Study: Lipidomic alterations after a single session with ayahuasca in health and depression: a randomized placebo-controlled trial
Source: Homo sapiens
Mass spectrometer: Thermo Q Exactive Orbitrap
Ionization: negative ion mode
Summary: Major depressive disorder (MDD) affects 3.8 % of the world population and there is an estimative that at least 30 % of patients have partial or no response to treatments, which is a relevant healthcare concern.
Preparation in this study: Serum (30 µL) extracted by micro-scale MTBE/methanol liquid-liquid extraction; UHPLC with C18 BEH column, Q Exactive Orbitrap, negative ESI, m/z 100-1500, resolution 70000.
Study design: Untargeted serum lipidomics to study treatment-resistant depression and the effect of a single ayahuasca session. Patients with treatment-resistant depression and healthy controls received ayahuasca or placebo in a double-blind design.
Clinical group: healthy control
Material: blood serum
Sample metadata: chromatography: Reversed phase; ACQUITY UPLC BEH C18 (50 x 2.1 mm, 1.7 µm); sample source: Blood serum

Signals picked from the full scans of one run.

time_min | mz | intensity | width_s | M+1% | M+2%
10.50 | 314.9807 | 3.2e5 | 42 | - | -
10.50 | 437.0256 | 3.0e5 | 15 | - | -
10.50 | 254.9066 | 2.7e5 | 11 | - | -
10.50 | 717.3382 | 2.5e5 | 7 | - | -
10.50 | 314.8735 | 2.3e5 | 13 | - | -
10.50 | 229.1080 | 2.1e5 | 5 | - | -
10.51 | 711.3430 | 3.5e5 | 19 | - | -
10.51 | 316.9246 | 3.3e5 | 26 | - | -
10.51 | 663.6295 | 3.3e5 | 13 | - | -
10.51 | 512.8560 | 2.6e5 | 26 | - | -
10.51 | 330.9471 | 2.2e5 | 30 | - | -
10.51 | 547.2615 | 2.1e5 | 18 | - | -
10.51 | 124.8486 | 1.9e5 | 7 | - | -
10.51 | 536.3885 | 1.9e5 | 6 | - | -
10.52 | 596.5262 | 2.1e5 | 4 | - | -
10.54 | 360.0171 | 3.0e5 | 27 | - | -
10.54 | 338.9136 | 2.9e5 | 10 | - | -
10.54 | 375.2937 | 2.9e5 | 31 | - | -
10.54 | 415.8874 | 2.7e5 | 17 | - | -
10.54 | 393.2679 | 2.4e5 | 4 | - | -
10.54 | 375.1663 | 2.4e5 | 8 | - | -
10.54 | 185.1183 | 2.4e5 | 29 | - | -
10.55 | 428.9153 | 4.6e5 | 22 | - | -
10.55 | 483.2635 | 4.5e5 | 49 | - | -
10.56 | 336.9521 | 4.2e5 | 46 | - | -
10.56 | 520.2420 | 4.0e5 | 25 | - | -
10.56 | 396.8768 | 4.0e5 | 19 | - | -
10.56 | 156.9441 | 4.0e5 | 46 | - | -
10.56 | 300.0808 | 3.8e5 | 7 | - | -
10.56 | 621.4735 | 3.3e5 | 12 | - | -
10.56 | 572.8767 | 3.0e5 | 38 | - | -
10.56 | 334.9386 | 2.6e5 | 41 | - | -
10.56 | 329.1607 | 2.5e5 | 33 | - | -
10.56 | 283.1917 | 1.8e5 | 5 | - | -
10.57 | 517.3001 | 4.4e5 | 35 | - | -
10.57 | 593.3180 | 3.8e5 | 15 | - | -
10.57 | 442.9801 | 3.0e5 | 49 | - | -
10.57 | 563.2770 | 2.9e5 | 13 | - | -
10.57 | 686.5697 | 2.8e5 | 11 | - | -
10.57 | 345.1557 | 2.3e5 | 6 | - | -
10.58 | 141.0112 | 4.6e5 | 19 | - | -
10.58 | 561.4523 | 3.6e5 | 13 | - | -
10.58 | 464.0159 | 3.5e5 | 39 | - | -
10.58 | 507.4785 | 2.8e5 | 21 | - | -
10.58 | 371.8686 | 2.0e5 | 6 | - | -
10.58 | 585.2778 | 1.7e5 | 7 | - | -
10.59 | 496.3135 | 4.4e5 | 31 | - | -
10.59 | 445.2576 | 3.4e5 | 23 | - | -
10.59 | 353.9296 | 2.9e5 | 33 | - | -
10.59 | 325.3112 | 2.6e5 | 18 | - | -
10.59 | 597.2176 | 2.5e5 | 15 | - | -
10.59 | 174.9925 | 2.2e5 | 7 | - | -
10.59 | 242.1762 | 2.2e5 | 13 | - | -
10.59 | 275.1500 | 2.1e5 | 6 | - | -
10.59 | 361.1870 | 2.1e5 | 14 | - | -
10.59 | 343.1765 | 1.7e5 | 5 | - | -
10.61 | 697.3275 | 3.4e5 | 25 | - | -
10.61 | 670.5742 | 3.3e5 | 33 | - | -
10.61 | 290.8836 | 3.1e5 | 40 | - | -
10.61 | 472.9171 | 3.1e5 | 46 | - | -
10.61 | 592.9216 | 2.8e5 | 26 | - | -
10.61 | 217.0879 | 2.6e5 | 34 | - | -
10.61 | 707.6563 | 2.5e5 | 4 | - | -
10.61 | 141.0615 | 2.4e5 | 46 | - | -
10.61 | 354.9259 | 2.4e5 | 5 | - | -
10.62 | 494.8994 | 4.6e5 | 25 | - | -
10.62 | 674.3497 | 3.7e5 | 24 | 61 | -
10.62 | 556.8570 | 3.6e5 | 26 | - | -
10.62 | 183.0331 | 3.1e5 | 30 | - | -
10.62 | 416.9418 | 3.1e5 | 38 | - | -
10.62 | 285.0264 | 3.1e5 | 51 | - | -
10.62 | 469.3113 | 2.5e5 | 23 | - | -
10.62 | 401.9995 | 2.4e5 | 11 | - | -
10.63 | 394.9796 | 4.5e5 | 60 | - | -
10.63 | 568.3532 | 4.4e5 | 26 | - | -
10.63 | 639.2643 | 3.5e5 | 9 | - | -
10.63 | 372.8864 | 3.3e5 | 48 | - | -
10.63 | 378.9852 | 2.6e5 | 6 | - | -
10.63 | 376.8914 | 2.6e5 | 31 | - | -
10.63 | 438.9669 | 2.3e5 | 4 | - | -
10.63 | 216.0045 | 2.3e5 | 13 | - | -
10.64 | 545.4574 | 3.6e5 | 4 | - | -
10.64 | 667.3164 | 3.5e5 | 17 | - | -
10.64 | 510.9184 | 3.2e5 | 44 | - | -
10.64 | 334.9929 | 2.9e5 | 48 | - | -
10.64 | 301.0778 | 2.9e5 | 28 | - | -
10.64 | 357.1919 | 2.6e5 | 29 | - | -
10.64 | 801.3018 | 2.5e5 | 8 | - | -
10.64 | 195.9331 | 2.5e5 | 11 | - | -
10.64 | 275.0264 | 2.2e5 | 10 | - | -
10.65 | 643.5549 | 3.9e5 | 21 | - | -
10.65 | 621.2078 | 3.6e5 | 25 | - | -
10.65 | 500.9166 | 2.6e5 | 20 | - | -
10.67 | 448.9970 | 4.4e5 | 49 | - | -
10.67 | 397.9312 | 2.9e5 | 16 | - | -
10.67 | 492.9623 | 2.9e5 | 49 | - | -
10.67 | 268.9017 | 2.6e5 | 6 | - | -
10.68 | 711.3045 | 3.9e5 | 26 | - | -
10.68 | 371.1710 | 2.2e5 | 7 | - | -
10.68 | 632.8431 | 2.1e5 | 6 | - | -
10.68 | 203.0298 | 1.8e5 | 3 | - | -
10.69 | 350.8503 | 3.5e5 | 40 | - | -
10.69 | 396.8764 | 3.2e5 | 17 | - | -
10.70 | 216.9945 | 4.2e5 | 28 | - | -
10.70 | 549.5256 | 3.4e5 | 43 | - | -
10.70 | 769.3669 | 3.0e5 | 16 | - | -
10.70 | 369.3012 | 2.8e5 | 7 | - | -
10.70 | 703.6610 | 2.7e5 | 7 | - | -
10.70 | 350.9478 | 2.5e5 | 13 | - | -
10.70 | 813.3361 | 2.3e5 | 14 | - | -
10.70 | 660.3459 | 2.3e5 | 6 | - | -
10.70 | 650.7993 | 2.1e5 | 9 | - | -
10.70 | 285.2072 | 2.1e5 | 5 | - | -
10.70 | 418.9549 | 2.0e5 | 21 | - | -
10.70 | 377.9671 | 1.8e5 | 4 | - | -
10.71 | 418.9677 | 4.0e5 | 46 | - | -
10.71 | 440.9496 | 3.1e5 | 52 | - | -
10.71 | 621.0015 | 2.8e5 | 49 | - | -
10.71 | 743.2954 | 2.1e5 | 4 | - | -
10.71 | 317.1971 | 1.8e5 | 14 | - | -
10.72 | 315.9275 | 4.1e5 | 46 | - | -
10.72 | 360.9769 | 3.9e5 | 44 | - | -
10.72 | 750.3041 | 3.4e5 | 17 | - | -
10.72 | 328.8848 | 3.1e5 | 49 | - | -
10.72 | 252.9788 | 2.9e5 | 30 | - | -
10.72 | 280.9790 | 2.6e5 | 7 | - | -
10.72 | 301.0109 | 2.6e5 | 23 | - | -
10.72 | 172.1425 | 2.4e5 | 11 | - | -
10.72 | 301.1659 | 2.2e5 | 9 | - | -
10.72 | 304.9643 | 2.0e5 | 6 | - | -
10.74 | 291.0077 | 4.3e5 | 34 | - | -
10.74 | 496.8907 | 3.6e5 | 36 | - | -
10.74 | 216.9887 | 2.5e5 | 11 | - | -
10.74 | 389.2183 | 2.3e5 | 12 | - | -
10.74 | 378.9850 | 2.1e5 | 7 | - | -
10.74 | 347.1712 | 1.9e5 | 9 | - | -
10.75 | 203.9908 | 3.4e5 | 41 | - | -
10.75 | 239.0958 | 3.0e5 | 9 | - | -
10.75 | 459.3274 | 2.9e5 | 53 | - | -
10.75 | 140.9725 | 2.6e5 | 77 | - | -
10.75 | 227.1654 | 2.2e5 | 9 | - | -
10.76 | 351.2209 | 4.2e5 | 61 | - | -
10.76 | 705.6766 | 4.0e5 | 14 | - | -
10.76 | 567.3785 | 2.9e5 | 19 | - | -
10.76 | 213.0257 | 2.8e5 | 23 | - | -
10.76 | 198.9756 | 2.8e5 | 10 | - | -
10.76 | 194.9887 | 2.3e5 | 19 | - | -
10.76 | 715.3957 | 2.3e5 | 8 | - | -
10.76 | 576.9021 | 2.0e5 | 9 | - | -
10.77 | 818.5919 | 3.5e5 | 28 | - | -
10.77 | 556.8570 | 2.9e5 | 4 | - | -
10.77 | 202.9970 | 2.5e5 | 6 | - | -
10.77 | 228.2049 | 2.4e5 | 4 | - | -
10.77 | 243.1603 | 2.0e5 | 10 | - | -
10.77 | 313.2386 | 1.7e5 | 6 | - | -
10.78 | 217.0881 | 2.5e5 | 21 | - | -
10.78 | 275.1504 | 2.5e5 | 6 | - | -
10.78 | 653.4931 | 2.2e5 | 3 | - | -
10.80 | 302.9992 | 3.9e5 | 62 | - | -
10.81 | 873.3029 | 4.2e5 | 20 | 68 | 78
10.81 | 457.9991 | 3.3e5 | 49 | - | -
10.81 | 253.2174 | 2.8e5 | 14 | - | -
10.81 | 373.0106 | 2.6e5 | 20 | - | -
10.81 | 478.9856 | 2.5e5 | 18 | - | -
10.82 | 605.4632 | 3.3e5 | 11 | - | -
10.82 | 483.0017 | 3.0e5 | 23 | - | -
10.82 | 195.9332 | 2.9e5 | 14 | - | -
10.82 | 759.3479 | 2.5e5 | 6 | - | -
10.82 | 491.2460 | 2.4e5 | 6 | - | -
10.82 | 225.1134 | 2.2e5 | 9 | - | -
10.82 | 459.2602 | 2.1e5 | 5 | - | -
10.83 | 306.0266 | 3.0e5 | 89 | - | -
10.83 | 381.2625 | 2.6e5 | 8 | - | -
10.83 | 437.0257 | 2.6e5 | 21 | - | -
10.83 | 287.0448 | 2.6e5 | 36 | - | -
10.83 | 168.0198 | 2.3e5 | 4 | - | -
10.84 | 217.0124 | 4.2e5 | 18 | - | -
10.84 | 204.0000 | 2.5e5 | 45 | - | -
10.84 | 338.2397 | 2.2e5 | 19 | - | -
10.84 | 402.9982 | 1.9e5 | 10 | - | -
10.84 | 257.0519 | 1.9e5 | 9 | - | -
10.84 | 418.9549 | 1.8e5 | 4 | - | -
10.86 | 627.5217 | 4.4e5 | 5 | - | -
10.86 | 623.5736 | 3.8e5 | 4 | - | -
10.86 | 465.3421 | 3.7e5 | 11 | - | -
10.87 | 661.5260 | 2.3e5 | 14 | - | -
10.87 | 380.2554 | 1.9e5 | 6 | - | -
10.88 | 445.2576 | 3.5e5 | 12 | - | -
10.88 | 655.5082 | 3.1e5 | 4 | - | -
10.88 | 363.2029 | 2.3e5 | 17 | - | -
10.88 | 135.0452 | 2.2e5 | 8 | - | -
10.89 | 256.9462 | 2.2e5 | 7 | - | -
10.89 | 216.0044 | 2.0e5 | 15 | - | -
10.89 | 174.9923 | 1.8e5 | 4 | - | -
10.90 | 610.3885 | 4.6e5 | 20 | - | -
10.90 | 764.5240 | 4.3e5 | 6 | - | -
10.90 | 747.7231 | 3.9e5 | 8 | - | -
10.90 | 759.4033 | 2.8e5 | 13 | - | -
10.90 | 216.9889 | 2.5e5 | 15 | - | -
10.90 | 745.7080 | 2.0e5 | 7 | - | -
